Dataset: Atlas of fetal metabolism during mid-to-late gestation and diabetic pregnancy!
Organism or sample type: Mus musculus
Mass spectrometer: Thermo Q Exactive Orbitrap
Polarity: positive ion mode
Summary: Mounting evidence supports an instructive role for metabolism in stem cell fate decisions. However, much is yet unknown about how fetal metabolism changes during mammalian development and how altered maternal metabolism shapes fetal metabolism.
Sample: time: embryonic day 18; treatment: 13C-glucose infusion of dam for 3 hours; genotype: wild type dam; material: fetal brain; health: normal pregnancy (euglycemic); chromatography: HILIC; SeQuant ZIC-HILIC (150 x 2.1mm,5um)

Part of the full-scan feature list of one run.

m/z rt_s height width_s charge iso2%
160.0337 355 7.9e4 26 - -
154.0256 355 6.2e4 26 - -
211.1042 355 4.0e4 22 - -
227.1377 355 3.8e4 28 - -
179.0629 355 3.4e4 291 - -
272.0782 355 3.3e4 19 - -
279.0993 355 3.1e4 41 - -
117.0595 358 1.5e5 25 - -
147.0432 358 1.2e5 22 - -
354.2001 358 1.1e5 32 1 -
198.0880 358 1.0e5 19 - -
286.1743 358 9.8e4 38 1 -
123.0436 358 9.1e4 22 - -
309.1458 358 9.0e4 32 - -
157.0964 358 8.4e4 38 - -
254.1221 358 7.6e4 25 - -
112.0867 358 6.8e4 194 - -
297.1429 358 6.4e4 25 - -
306.0789 358 5.7e4 19 - -
253.1144 358 5.0e4 19 - -
498.2775 358 4.5e4 35 - -
183.0773 358 3.3e4 25 - -
235.1459 358 2.7e4 16 - -
437.1298 358 2.7e4 22 - -
119.0661 358 2.3e4 22 - -
140.0585 358 2.2e4 19 - -
217.1171 358 2.1e4 32 - -
322.0525 358 1.9e4 16 - -
350.0995 361 1.6e5 22 1 19
116.0597 361 1.5e5 35 - -
226.0437 361 1.5e5 25 - -
204.0620 361 1.4e5 22 - -
284.0971 361 8.0e4 28 - -
393.1667 361 7.6e4 31 - -
220.0358 361 5.6e4 25 - -
371.1105 361 5.1e4 22 - -
372.0811 361 5.1e4 16 - -
180.0680 361 5.0e4 19 - -
174.1479 361 4.8e4 25 - -
173.0801 361 3.2e4 57 - -
174.0323 361 2.6e4 26 - -
434.3320 361 2.5e4 279 - -
371.1204 361 2.4e4 22 - -
218.1010 361 2.3e4 19 - -
245.1231 361 2.3e4 22 - -
219.1326 365 8.6e4 32 - -
182.1076 365 5.7e4 31 - -
115.1227 365 2.1e4 38 - -
158.0916 368 8.9e4 25 - -
188.0342 368 8.7e4 19 - -
182.0529 368 6.1e4 22 - -
369.2108 368 5.5e4 25 - -
118.0707 368 4.9e4 35 - -
116.0962 368 4.1e4 35 - -
190.1427 368 4.0e4 25 - -
220.0918 368 2.2e4 26 - -
160.1089 371 6.6e4 22 - -
247.1275 371 5.4e4 31 - -
364.1152 371 4.0e4 19 - -
130.1585 371 2.3e4 28 - -
162.1658 374 1.5e5 25 - -
162.1228 374 1.2e5 22 - -
213.0624 374 1.1e5 19 - -
162.0820 374 9.9e4 19 - -
160.1395 374 8.4e4 19 - -
163.0908 374 3.2e4 22 - -
146.0962 374 2.5e4 19 - -
81.0450 374 1.9e4 32 - -
175.0570 377 7.9e4 22 - -
123.0400 377 7.3e4 127 - -
161.1296 377 5.2e4 22 - -
386.1932 377 4.0e4 22 - -
146.0991 377 3.4e4 12 - -
169.1216 377 2.3e4 29 - -
162.0940 380 1.4e5 16 - -
162.0838 380 1.1e5 25 - -
162.1006 380 9.3e4 22 - -
596.2136 380 7.8e4 22 1 -
160.1383 380 6.2e4 22 - -
270.1180 380 3.2e4 35 - -
181.0071 380 2.1e4 28 - -
284.2930 380 1.9e4 22 - -
151.1108 380 1.8e4 29 - -
269.0381 383 1.4e5 22 - -
162.1688 383 7.9e4 12 - -
160.0784 383 4.4e4 25 - -
398.1282 383 4.2e4 22 - -
213.0147 383 4.1e4 22 - -
275.1333 383 3.9e4 19 - -
176.1039 383 3.8e4 22 - -
291.0199 383 3.8e4 19 - -
480.1246 383 3.3e4 16 - -
162.1489 383 3.3e4 19 - -
112.0755 383 3.1e4 28 - -
230.0413 383 2.7e4 16 - -
97.9913 383 2.4e4 83 - -
147.0217 383 2.2e4 19 - -
169.1326 383 2.1e4 44 - -
290.2671 383 2.0e4 108 - -
280.1607 383 2.0e4 44 - -
104.0420 383 2.0e4 19 - -
150.0752 383 1.9e4 28 - -
212.0497 383 1.9e4 19 - -
174.1116 383 1.6e4 44 - -
255.0074 383 1.6e4 26 - -
238.0907 383 1.5e4 22 - -
162.1272 386 1.4e5 22 - -
162.0977 386 1.4e5 31 - -
212.0830 386 1.2e5 22 - -
183.0425 386 8.5e4 22 - -
144.1012 386 6.9e4 29 - -
262.1272 386 5.4e4 19 - -
162.0758 386 4.9e4 16 - -
139.0172 386 4.8e4 133 - -
228.1067 386 4.2e4 44 - -
279.1171 386 3.8e4 25 - -
235.1164 386 3.3e4 54 - -
160.0600 386 3.0e4 19 - -
160.1187 386 2.8e4 19 - -
223.0951 386 2.5e4 47 - -
107.0701 386 1.6e4 35 - -
180.0858 390 1.5e5 19 - -
198.0963 390 7.0e4 16 - -
240.1411 390 6.1e4 66 - -
164.0659 390 6.0e4 57 - -
276.1942 390 5.5e4 32 - -
202.0704 390 4.4e4 19 - -
127.0496 390 3.7e4 23 - -
212.1356 390 3.4e4 50 - -
206.0617 390 3.3e4 16 - -
262.1011 390 3.2e4 16 - -
156.1013 390 3.1e4 32 - -
129.0654 390 3.0e4 32 - -
219.0255 390 3.0e4 23 - -
174.0389 390 2.9e4 32 - -
254.0680 390 2.7e4 19 - -
274.1745 390 2.5e4 35 - -
215.1379 390 2.5e4 29 - -
276.1541 390 2.0e4 19 - -
164.0910 390 1.9e4 35 - -
262.1422 390 1.6e4 16 - -
139.0496 390 1.6e4 32 - -
294.0308 390 1.6e4 13 - -
295.1118 390 1.5e4 16 - -
245.1482 390 1.3e4 32 - -
212.0631 393 1.5e5 73 - -
225.0705 393 1.3e5 29 - -
256.1641 393 1.1e5 54 - -
342.2003 393 5.6e4 26 - -
344.0875 393 5.4e4 29 - -
210.0600 393 5.4e4 23 - -
330.1275 393 4.5e4 19 - -
292.0340 393 4.1e4 13 - -
168.0758 393 4.0e4 19 - -
380.1893 393 3.4e4 140 - -
208.0442 393 3.4e4 35 - -
209.0718 393 3.2e4 16 - -
190.0489 393 2.5e4 38 - -
260.0879 393 2.1e4 19 - -
214.0312 393 1.9e4 26 - -
104.0669 393 1.6e4 22 - -
446.0676 393 1.5e4 16 - -
350.0996 396 7.0e4 19 - -
248.1114 396 7.0e4 19 - -
192.0646 396 4.9e4 19 - -
332.0733 396 4.3e4 29 - -
190.0813 396 4.2e4 16 - -
190.1178 396 2.4e4 22 - -
171.1368 396 2.3e4 32 - -
236.1115 396 2.0e4 38 - -
216.0654 396 1.7e4 22 - -
190.0337 396 1.5e4 16 - -
120.0484 399 1.2e5 19 - -
440.2034 399 1.1e5 63 1 -
212.0728 399 8.2e4 32 - -
212.1171 399 5.6e4 48 - -
146.1645 399 5.6e4 60 - -
200.1120 399 3.8e4 25 - -
277.0877 399 3.1e4 26 - -
360.1382 399 2.5e4 16 - -
195.1214 399 2.3e4 38 - -
413.1745 399 2.0e4 16 - -
217.1787 399 1.8e4 47 - -
226.1064 399 1.6e4 26 - -
244.0473 399 1.6e4 13 - -
141.0904 399 1.4e4 29 - -
211.0874 403 1.6e5 22 - -
164.0286 403 1.4e5 19 - -
204.0969 403 1.1e5 25 1 -
176.1273 403 8.2e4 25 - -
212.1137 403 7.4e4 22 - -
423.1804 403 5.3e4 51 - -
208.0774 403 4.5e4 19 - -
219.0966 403 4.2e4 25 - -
189.1055 403 4.0e4 25 - -
117.0657 403 3.9e4 29 - -
372.0817 403 3.9e4 19 - -
574.0916 403 3.5e4 19 - -
416.1540 403 3.4e4 16 - -
252.1063 403 3.3e4 19 - -
345.1668 403 3.0e4 16 - -
142.0856 403 2.8e4 47 - -
354.0749 403 2.5e4 13 - -
760.5800 403 2.2e4 16 - -
429.1566 403 2.2e4 16 - -
210.0841 403 2.1e4 13 - -
304.0984 403 2.0e4 13 - -
231.1229 403 1.8e4 38 - -
228.2311 403 1.6e4 29 - -
330.0712 403 1.6e4 19 - -
274.0906 406 1.5e5 19 - -
358.1952 406 1.5e5 22 1 -
205.1173 406 1.3e5 22 - -
292.1010 406 1.3e5 19 - -
314.0829 406 1.1e5 19 - -
120.0740 406 1.1e5 16 - -
213.0838 406 1.0e5 16 - -
198.0421 406 9.7e4 16 - -
120.0556 406 9.5e4 16 - -
133.0601 406 8.5e4 25 - -
384.1476 406 8.1e4 22 - -
380.1492 406 8.0e4 13 - -
232.0417 406 7.4e4 29 - -
236.0718 406 6.9e4 32 - -
503.2057 406 6.6e4 19 - -
173.0913 406 5.8e4 22 - -
221.0411 406 5.5e4 16 - -
313.1217 406 5.4e4 19 - -
120.0581 406 5.3e4 22 - -
301.1411 406 5.3e4 25 - -
260.1703 406 5.0e4 22 - -
396.1267 406 4.9e4 13 - -
302.1429 406 4.5e4 16 - -
382.1982 406 4.4e4 32 - -
411.1589 406 4.3e4 19 - -
402.1880 406 3.8e4 16 - -
230.0261 406 3.2e4 29 - -
422.1034 406 3.1e4 16 - -
502.2729 406 2.9e4 19 - -
155.0419 406 2.9e4 16 - -
252.0470 406 2.8e4 83 - -
441.1523 406 2.8e4 16 - -
200.1020 406 2.6e4 19 - -
191.1093 406 2.6e4 35 - -
212.3415 406 2.3e4 32 - -
210.0961 406 1.9e4 35 - -
401.1744 406 1.8e4 16 - -
400.1727 406 1.6e4 13 - -
143.1061 406 1.5e4 22 - -
198.1114 406 1.4e4 32 - -
233.0618 409 1.5e5 19 - -
181.0323 409 1.5e5 12 - -
219.0464 409 1.5e5 12 - -
302.1329 409 1.4e5 19 - -
189.0860 409 1.3e5 25 - -
174.0753 409 1.1e5 19 - -
392.1191 409 5.8e4 13 - -
346.1225 409 5.2e4 19 - -
239.1223 409 4.7e4 12 - -
250.0840 409 3.6e4 16 - -
487.2771 409 3.5e4 13 - -
324.1149 409 3.2e4 13 - -
187.1068 409 3.1e4 22 - -
245.1119 409 3.0e4 41 - -
268.0833 409 2.8e4 12 - -
311.1065 409 2.8e4 22 - -
335.1031 409 2.7e4 13 - -
89.1074 409 2.5e4 57 - -
439.2084 409 2.2e4 13 - -
327.1015 409 2.2e4 16 - -
230.0775 409 2.0e4 16 - -
208.0629 409 1.5e4 16 - -
121.0622 412 1.7e5 19 - -
212.0858 412 1.6e5 32 - -
212.1296 412 1.5e5 25 1 -
290.1330 412 1.4e5 22 1 21
279.0460 412 1.4e5 16 - -
266.1217 412 1.3e5 16 - -
230.1204 412 1.2e5 54 - -
120.0564 412 9.6e4 10 - -
212.0108 412 8.7e4 13 - -
148.0597 412 6.9e4 25 - -
212.1108 412 5.8e4 38 - -
474.1591 412 5.7e4 12 - -
176.0908 412 3.9e4 60 - -
732.5488 412 1.8e4 22 - -
398.0310 415 1.6e5 22 - -
523.0452 415 1.6e5 13 - -
212.1768 415 1.1e5 10 - -
308.0892 415 7.2e4 41 - -
273.0165 415 5.5e4 16 - -
401.2122 415 5.4e4 22 - -
272.1418 415 4.2e4 13 - -
212.0145 415 3.6e4 25 - -
212.1210 415 3.4e4 25 - -
203.1014 415 3.2e4 13 - -
128.0702 415 2.5e4 32 - -
223.0800 418 1.3e5 22 - -
219.1328 418 9.3e4 16 - -
328.1120 418 8.6e4 13 - -
309.1273 418 7.6e4 19 - -
188.1748 418 3.8e4 63 - -
280.0904 421 1.6e5 16 - -
247.1386 421 1.3e5 16 - -
233.1118 421 1.0e5 16 - -
98.9832 425 1.3e5 12 - -
110.0070 425 9.9e4 12 - -
86.0602 425 8.6e4 57 - -
71.0726 425 7.3e4 12 - -
114.0547 425 6.3e4 13 - -
643.1036 428 1.5e5 12 - -
508.1363 428 1.1e5 12 - -
261.6032 428 1.0e5 9 - -
633.1503 428 8.5e4 12 - -
126.0411 431 1.7e5 15 - -
251.0788 431 1.5e5 15 - -
751.0899 431 1.0e5 12 - -
257.0899 437 1.6e5 18 - -
90.0644 437 9.6e4 21 - -
90.0458 440 1.0e5 31 - -
115.0496 440 9.2e4 22 - -
258.0742 443 1.5e5 34 - -
249.1544 446 1.6e5 28 - -
123.0551 446 1.4e5 27 - -
101.0709 452 1.7e5 34 - -
189.1223 452 1.3e5 15 - -
349.1157 452 9.1e4 30 - -
473.1170 455 1.6e5 15 - -
171.0757 455 1.0e5 12 - -
152.0726 458 1.6e5 9 - -
147.0637 458 1.6e5 9 - -
768.1178 458 1.4e5 15 - -
147.0884 458 1.3e5 15 - -
308.0325 458 7.1e4 15 - -
519.1760 461 1.2e5 15 - -
294.0930 461 8.4e4 27 - -
179.0475 461 7.9e4 15 - -
135.0661 461 5.4e4 30 - -
98.9826 464 8.3e4 24 - -
172.1322 464 8.0e4 18 - -
309.1275 464 8.0e4 18 - -
192.0765 464 7.3e4 12 - -
161.1274 464 5.6e4 18 - -
104.0769 467 1.5e5 12 - -
104.0754 467 1.1e5 27 - -
238.0437 467 1.0e5 30 - -
706.2082 467 8.0e4 15 - -
361.1810 467 5.0e4 12 - -
175.0705 470 1.6e5 24 - -
198.0517 470 1.6e5 27 - -
89.0702 470 1.0e5 21 - -
297.1461 470 8.0e4 24 - -
85.0479 470 5.4e4 34 - -
425.0415 470 4.6e4 34 - -
98.9811 470 4.0e4 21 - -
339.1059 473 1.5e5 18 - -
84.0446 473 1.5e5 15 - -
367.2115 473 1.4e5 18 - -
421.1088 473 1.3e5 21 - -
353.1065 473 1.3e5 21 - -
367.0570 473 1.3e5 18 - -
156.0411 473 1.3e5 24 - -
230.1389 473 9.4e4 147 - -
339.1408 473 8.5e4 24 - -
103.0582 473 8.5e4 27 - -
104.0797 473 6.4e4 21 - -
128.0701 473 4.9e4 30 - -
136.0503 476 1.4e5 15 - -
149.0569 476 1.3e5 24 - -
287.1350 476 1.2e5 21 - -
104.0986 476 1.2e5 27 - -
80.9730 476 6.7e4 24 - -
71.0723 476 6.2e4 15 - -
359.1458 476 5.8e4 34 - -
91.7835 476 5.5e4 15 - -
283.2807 476 5.5e4 74 - -
514.1382 476 4.2e4 30 - -
148.0395 479 1.5e5 27 - -
86.0959 479 9.0e4 19 - -
297.5868 479 8.3e4 16 - -
191.1633 479 7.6e4 160 - -
104.0431 479 6.0e4 21 - -
151.0730 479 5.0e4 21 - -
104.1063 479 4.6e4 21 - -
154.0436 479 4.1e4 576 - -
336.1384 482 1.4e5 19 - -
203.1131 482 9.3e4 19 - -
274.0671 482 8.7e4 19 - -
345.1039 482 5.1e4 19 - -
150.0745 482 4.9e4 31 - -
176.0786 486 1.4e5 13 - -
175.1073 486 9.1e4 19 - -
359.1194 486 7.8e4 13 - -
164.0909 486 7.1e4 19 - -
582.2076 486 7.1e4 13 - -
428.1762 486 6.7e4 16 - -
264.0530 486 3.9e4 31 - -
301.1255 489 1.7e5 13 - -
168.0429 489 1.6e5 19 - -
116.0340 489 1.5e5 22 - -
